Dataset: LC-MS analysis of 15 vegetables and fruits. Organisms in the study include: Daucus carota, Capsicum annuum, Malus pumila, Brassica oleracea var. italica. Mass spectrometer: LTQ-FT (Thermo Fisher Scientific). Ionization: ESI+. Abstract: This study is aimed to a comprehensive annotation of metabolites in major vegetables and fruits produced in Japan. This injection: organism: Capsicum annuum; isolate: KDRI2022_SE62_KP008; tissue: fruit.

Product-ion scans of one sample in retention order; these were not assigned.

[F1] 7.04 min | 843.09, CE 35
749.34;100 763.21;71

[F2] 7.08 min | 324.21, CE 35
212.02;4 268.14;100

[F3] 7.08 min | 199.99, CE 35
82.95;1 97.99;1 111.99;1 122.00;1 156.08;1 158.85;100 164.11;1 172.10;1 176.91;2 181.29;1 181.99;4

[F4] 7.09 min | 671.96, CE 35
251.41;53 325.12;32 371.49;36 565.81;47 567.05;65 592.69;44 625.76;100 653.30;66 654.34;24

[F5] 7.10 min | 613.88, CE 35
219.32;41 221.02;36 305.58;33 325.31;16 355.39;47 356.14;80 356.84;29 358.99;39 416.12;42 484.13;53 509.57;44 522.88;33 568.57;31 577.60;27 595.97;100

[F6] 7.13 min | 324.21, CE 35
212.02;3 268.12;100

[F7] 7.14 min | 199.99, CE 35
68.96;1 96.96;2 107.86;1 111.02;1 122.01;1 125.93;1 157.42;2 158.80;100 163.94;1 172.06;2 176.60;2 181.88;6

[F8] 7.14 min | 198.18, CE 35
66.87;21 68.90;50 70.90;14 71.95;17 78.91;24 80.88;62 82.36;15 82.97;100 84.86;8 85.93;29 88.06;8 90.90;5 92.95;51 94.93;49 96.93;100 98.96;6 99.95;35 106.95;65 108.97;18 109.92;6 110.99;34 114.00;35 120.94;50 123.09;6 124.04;7 125.03;25 127.95;37 135.05;21 138.07;6 139.04;8 142.08;9 156.03;15 156.91;27 163.11;18 179.97;38 181.12;8

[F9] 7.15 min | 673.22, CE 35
204.77;32 352.96;10 371.27;12 407.27;49 419.30;22 524.10;68 599.85;44 610.38;49 613.01;20 626.81;23 628.00;100 632.03;18 654.94;12 655.86;29

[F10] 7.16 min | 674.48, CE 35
221.09;13 499.51;11 582.59;20 631.65;31 634.76;75 654.23;47 656.44;100 657.79;33

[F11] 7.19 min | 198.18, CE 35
66.86;9 68.87;42 70.89;9 71.91;16 78.86;19 80.80;37 82.92;100 85.08;7 85.91;12 92.92;38 94.95;41 95.92;7 96.97;95 99.28;4 99.99;19 105.04;3 106.96;54 108.87;9 110.88;33 113.93;26 120.96;40 123.04;4 123.93;3 124.99;19 128.08;26 134.92;10 137.40;3 138.04;6 139.10;7 142.05;10 156.14;14 156.81;16 163.03;11 169.95;4 180.03;21 181.13;5

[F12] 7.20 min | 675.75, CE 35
308.24;100 309.48;23 326.69;32 513.05;71 567.41;72 587.74;59 648.37;47 657.12;66

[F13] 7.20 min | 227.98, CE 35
182.03;2 186.94;100 192.21;1 200.05;2 204.76;3 210.04;8 211.10;1

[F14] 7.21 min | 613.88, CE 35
199.38;20 269.21;34 297.15;80 305.10;42 327.09;53 357.26;20 359.15;29 397.36;100 435.86;44 473.29;15 508.24;16 553.36;39 567.25;28 583.57;87 596.91;12 605.94;50

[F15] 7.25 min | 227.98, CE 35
163.88;1 168.12;2 182.04;3 186.91;100 191.12;1 193.08;1 204.87;2 209.18;3 210.02;4

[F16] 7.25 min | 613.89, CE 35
309.55;10 313.22;12 331.23;16 355.28;24 397.21;16 415.26;15 484.51;70 533.00;56 552.82;13 556.47;36 568.03;71 570.75;20 572.62;30 586.81;19 595.24;100 596.39;11 600.27;26

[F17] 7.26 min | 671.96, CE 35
250.89;35 367.12;16 397.19;15 463.42;22 567.00;31 581.12;13 612.37;18 626.21;12 627.66;51 629.70;17 653.47;100 655.29;29

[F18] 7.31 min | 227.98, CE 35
92.95;1 95.90;1 171.93;2 181.01;1 182.10;3 186.82;100 193.08;1 200.08;2 204.61;2 209.07;4 210.04;8 211.04;1

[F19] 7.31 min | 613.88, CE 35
199.13;17 223.74;22 306.11;22 307.33;33 358.28;58 371.24;13 415.32;48 450.73;32 481.16;24 509.05;26 527.05;39 550.22;77 552.36;30 567.48;25 569.28;12 570.06;31 572.74;57 578.48;38 583.23;100 593.09;89 595.18;28 595.81;34 597.22;57

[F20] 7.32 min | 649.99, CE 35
268.54;13 309.75;11 323.39;15 379.91;42 547.30;40 574.00;56 585.75;18 603.69;10 614.65;56 631.58;100

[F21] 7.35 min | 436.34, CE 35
242.97;1 260.89;1 279.09;3 390.40;13 391.13;100 395.09;2 396.00;1 408.57;2 418.24;1 436.12;2

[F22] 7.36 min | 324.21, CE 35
212.31;2 213.12;2 268.15;31 269.20;100 279.18;2 283.94;1 306.68;2 308.27;2

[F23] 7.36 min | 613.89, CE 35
221.22;16 222.20;21 306.03;67 307.29;52 309.41;50 325.37;63 329.23;18 359.15;44 426.13;27 473.08;24 488.64;16 530.81;100 565.37;10 570.58;16 577.41;12 589.00;74 594.80;21 596.13;30 604.36;95

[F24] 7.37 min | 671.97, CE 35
242.90;11 377.13;30 462.88;10 516.36;45 520.71;17 545.71;30 567.04;48 567.76;37 601.28;27 616.69;22 623.84;11 635.99;46 643.91;100 653.55;19 654.40;56 655.29;38

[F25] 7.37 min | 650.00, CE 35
369.49;22 513.39;7 566.64;42 616.12;100 621.29;19 638.73;8

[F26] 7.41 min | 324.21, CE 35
213.16;2 268.17;28 269.16;100 283.96;2 288.91;1 307.17;3

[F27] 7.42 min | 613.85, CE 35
289.39;18 305.32;65 309.14;18 349.19;11 397.03;15 415.49;100 443.34;52 455.18;67 469.15;11 473.30;23 484.47;13 561.09;30 567.59;15 572.32;13 577.71;65 595.18;38 595.95;68 613.70;28

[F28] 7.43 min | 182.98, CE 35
104.79;2 141.79;100 159.72;2 164.86;3

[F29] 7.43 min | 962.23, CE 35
898.90;100 907.32;20 943.35;28

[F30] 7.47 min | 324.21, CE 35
211.91;2 212.97;3 268.12;27 269.17;100 283.30;1 297.14;1 307.09;3

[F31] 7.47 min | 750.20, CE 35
313.46;34 731.43;77 732.71;100

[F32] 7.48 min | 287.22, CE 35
105.03;8 110.93;9 118.89;6 124.96;7 132.05;5 134.92;6 147.22;6 149.00;8 153.15;6 155.05;9 161.00;7 172.77;5 177.32;8 188.95;10 189.96;6 199.08;20 203.15;9 205.05;4 209.16;4 213.09;4 222.92;20 225.06;20 229.05;5 231.09;4 241.07;19 243.26;6 244.12;5 245.14;11 245.95;17 246.78;7 250.83;12 259.18;4 266.91;8 269.10;100 270.99;7 272.18;7

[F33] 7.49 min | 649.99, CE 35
308.91;9 312.52;21 340.41;26 475.44;10 555.88;11 567.69;13 585.97;7 604.25;21 608.61;12 614.41;8 621.42;45 626.69;24 631.71;100 632.66;31 649.66;17

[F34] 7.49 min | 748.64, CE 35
265.07;38 730.39;100

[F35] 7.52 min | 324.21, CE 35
212.11;3 268.12;100

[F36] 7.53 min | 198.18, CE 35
66.83;16 68.91;46 70.92;9 71.82;17 78.87;19 80.89;43 82.88;100 84.90;7 85.98;25 92.87;47 94.92;63 95.96;6 96.96;90 99.92;29 104.96;4 106.89;66 108.94;8 109.88;5 110.88;39 113.92;29 120.99;49 124.01;9 124.96;21 127.94;27 135.03;21 136.95;7 138.00;8 138.87;9 141.94;13 153.89;4 156.03;14 156.93;18 163.04;12 180.01;29 181.08;5 198.22;4

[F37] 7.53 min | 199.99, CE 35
83.91;2 94.97;1 97.10;1 111.02;1 111.98;1 121.95;2 151.98;1 158.82;100 182.00;7

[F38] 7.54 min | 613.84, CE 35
223.21;11 272.18;27 299.60;24 305.51;34 307.60;20 309.67;16 327.22;17 377.30;20 465.56;49 567.44;100 570.31;45 572.66;65 595.93;84 596.55;12 598.58;35

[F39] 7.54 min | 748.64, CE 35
590.03;100 694.51;31 701.99;35 711.28;75 720.67;24 721.49;76 729.26;20 730.94;44 739.72;85

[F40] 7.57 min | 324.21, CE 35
212.02;3 268.14;100
